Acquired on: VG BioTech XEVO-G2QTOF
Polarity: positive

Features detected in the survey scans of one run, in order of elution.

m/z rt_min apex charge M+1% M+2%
281.243 8.09 2.9e2 - - -
91.503 8.09 1.9e2 - - -
90.501 8.09 1.8e2 - - -
111.520 8.09 4.1e2 - - -
516.328 8.09 2.6e2 - - -
130.049 8.09 2.2e2 - - -
102.031 8.09 1.8e2 - - -
111.117 8.09 1.8e2 - - -
140.993 8.09 1.3e2 - - -
281.248 8.10 3.2e2 - - -
129.127 8.11 4.4e2 - - -
213.190 8.11 1.5e2 - - -
295.225 8.11 2.7e2 - - -
135.079 8.11 2.1e2 - - -
470.300 8.11 1.7e2 - - -
130.007 8.11 1.5e2 - - -
282.598 8.12 2.3e2 - - -
131.534 8.12 2.2e2 - - -
112.517 8.12 1.9e2 - - -
138.053 8.12 1.6e2 - - -
129.123 8.13 2.4e2 - - -
500.351 8.13 2.1e2 - - -
501.346 8.13 1.9e2 - - -
167.141 8.13 1.5e2 - - -
401.245 8.14 5.4e2 - - -
419.266 8.14 4.4e2 - - -
493.228 8.15 5.1e2 - - -
188.958 8.15 1.6e2 - - -
438.270 8.16 7.4e2 - - -
420.266 8.16 4.7e2 - - -
493.240 8.16 3.5e2 1 35 -
267.183 8.16 3.2e2 - - -
268.181 8.16 1.9e2 - - -
451.244 8.19 8.7e2 1 37 -
470.291 8.19 6.3e2 - - -
419.249 8.19 4.4e2 - - -
469.251 8.19 3.5e2 - - -
940.559 8.19 3.0e2 1 42 -
512.292 8.19 2.7e2 - - -
938.540 8.19 2.5e2 - - -
922.545 8.19 2.4e2 - - -
90.509 8.19 1.9e2 - - -
500.293 8.19 1.9e2 - - -
537.337 8.19 1.7e2 - - -
507.212 8.21 6.3e2 - - -
433.235 8.21 4.3e2 1 23 -
436.260 8.21 4.3e2 - - -
247.149 8.21 2.7e2 - - -
391.265 8.21 2.6e2 - - -
279.227 8.21 2.0e2 - - -
439.286 8.21 2.0e2 - - -
487.303 8.21 1.9e2 - - -
148.058 8.21 1.6e2 - - -
149.131 8.21 1.4e2 - - -
469.263 8.22 8.0e2 - - -
491.221 8.22 7.1e2 1 30 -
223.990 8.22 2.3e2 - - -
401.247 8.22 2.0e2 - - -
569.321 8.22 1.3e2 - - -
147.115 8.22 1.3e2 - - -
470.284 8.23 6.6e2 - - -
525.249 8.23 6.0e2 1 44 22
471.270 8.23 2.3e2 - - -
553.327 8.23 1.9e2 - - -
266.164 8.23 1.9e2 - - -
121.066 8.23 1.8e2 - - -
102.034 8.23 1.4e2 - - -
498.308 8.24 2.2e2 - - -
590.348 8.24 1.3e2 - - -
269.187 8.25 5.2e2 - - -
326.237 8.25 4.0e2 - - -
471.296 8.25 3.2e2 - - -
272.105 8.25 2.4e2 - - -
140.994 8.25 2.0e2 - - -
147.931 8.25 1.8e2 - - -
112.516 8.26 1.5e2 - - -
268.174 8.27 1.4e2 - - -
498.316 8.27 5.6e2 - - -
499.330 8.27 2.3e2 - - -
149.931 8.27 1.9e2 - - -
455.271 8.27 1.9e2 - - -
149.131 8.27 1.4e2 - - -
285.187 8.28 6.2e2 1 28 -
483.235 8.28 5.4e2 1 25 -
417.231 8.28 2.5e2 - - -
135.080 8.28 1.7e2 - - -
418.247 8.28 1.7e2 - - -
498.336 8.28 1.5e2 - - -
518.351 8.28 2.8e2 - - -
158.964 8.28 2.3e2 - - -
484.230 8.28 2.2e2 - - -
130.046 8.28 1.8e2 - - -
176.090 8.28 1.3e2 - - -
267.174 8.28 5.9e2 - - -
171.102 8.28 3.0e2 - - -
113.017 8.28 2.5e2 - - -
511.238 8.29 2.0e2 - - -
417.255 8.29 2.0e2 - - -
186.980 8.29 1.9e2 - - -
417.238 8.29 3.9e2 - - -
518.344 8.29 2.6e2 - - -
454.262 8.29 1.5e2 - - -
470.285 8.30 5.3e2 - - -
453.270 8.30 3.5e2 - - -
455.278 8.30 2.7e2 - - -
469.251 8.30 1.4e2 - - -
285.183 8.30 5.7e2 - - -
437.259 8.30 3.0e2 - - -
141.981 8.30 2.0e2 - - -
449.225 8.30 1.9e2 - - -
112.519 8.30 2.3e2 - - -
490.316 8.30 2.3e2 - - -
265.157 8.30 2.0e2 - - -
126.972 8.30 1.4e2 - - -
94.045 8.30 1.3e2 - - -
130.966 8.31 1.4e2 - - -
148.058 8.31 1.8e2 - - -
69.071 8.31 1.3e2 - - -
111.117 8.34 4.1e2 - - -
297.243 8.34 2.3e2 - - -
135.076 8.34 1.8e2 - - -
223.987 8.34 2.9e2 - - -
182.961 8.34 1.8e2 - - -
281.247 8.35 2.6e2 - - -
190.957 8.35 1.7e2 - - -
186.985 8.35 1.4e2 - - -
171.147 8.36 1.8e2 - - -
443.303 8.36 1.7e2 - - -
439.275 8.36 1.6e2 - - -
493.235 8.36 1.6e2 - - -
199.170 8.36 3.3e2 - - -
267.183 8.36 2.8e2 - - -
186.957 8.36 1.5e2 - - -
660.368 8.37 3.5e2 - - -
213.184 8.37 1.9e2 - - -
369.150 8.37 1.8e2 - - -
367.652 8.37 6.6e2 2 50 -
437.266 8.37 3.6e2 - - -
358.164 8.37 3.1e2 - - -
443.315 8.37 2.5e2 - - -
677.382 8.37 2.3e2 - - -
131.532 8.37 1.8e2 - - -
269.183 8.37 1.4e2 - - -
659.369 8.38 4.9e2 - - -
325.236 8.38 4.9e2 - - -
279.232 8.38 3.9e2 - - -
358.160 8.38 2.4e2 - - -
243.205 8.38 2.3e2 - - -
153.128 8.38 2.0e2 - - -
455.287 8.38 1.7e2 - - -
190.954 8.38 1.7e2 - - -
694.396 8.39 6.4e2 1 48 -
243.211 8.39 4.2e2 - - -
267.171 8.39 4.1e2 - - -
571.247 8.39 2.4e2 - - -
525.246 8.39 2.1e2 - - -
469.260 8.39 2.0e2 - - -
262.222 8.39 2.0e2 - - -
268.175 8.39 2.0e2 - - -
454.270 8.39 1.8e2 - - -
251.142 8.39 1.4e2 - - -
705.839 8.40 3.1e2 2 46 -
677.363 8.40 2.4e2 - - -
188.956 8.40 2.1e2 - - -
695.408 8.40 2.0e2 - - -
498.301 8.40 1.7e2 - - -
488.314 8.40 1.5e2 - - -
449.110 8.40 1.5e2 - - -
449.228 8.40 3.8e2 - - -
437.273 8.40 2.7e2 - - -
515.317 8.40 2.5e2 - - -
141.983 8.40 1.7e2 - - -
350.182 8.40 1.7e2 - - -
500.338 8.40 1.6e2 - - -
368.146 8.41 6.3e2 2 51 -
716.334 8.41 3.5e2 1 42 -
111.525 8.41 2.9e2 - - -
148.062 8.41 1.4e2 - - -
571.232 8.41 1.3e2 - - -
156.990 8.42 2.0e2 - - -
286.121 8.42 1.9e2 - - -
450.240 8.42 1.5e2 - - -
309.211 8.43 1.7e2 - - -
85.075 8.43 1.7e2 - - -
165.982 8.43 1.6e2 - - -
138.053 8.43 1.5e2 - - -
163.037 8.43 3.7e2 - - -
90.510 8.43 1.6e2 - - -
368.640 8.43 1.5e2 - - -
157.999 8.43 1.3e2 - - -
90.504 8.44 3.3e2 - - -
515.325 8.44 1.8e2 - - -
140.994 8.44 2.0e2 - - -
195.994 8.44 1.6e2 - - -
283.173 8.44 1.4e2 - - -
153.123 8.44 1.4e2 - - -
169.091 8.45 2.2e2 - - -
130.052 8.45 2.2e2 - - -
121.064 8.45 1.9e2 - - -
251.133 8.45 1.6e2 - - -
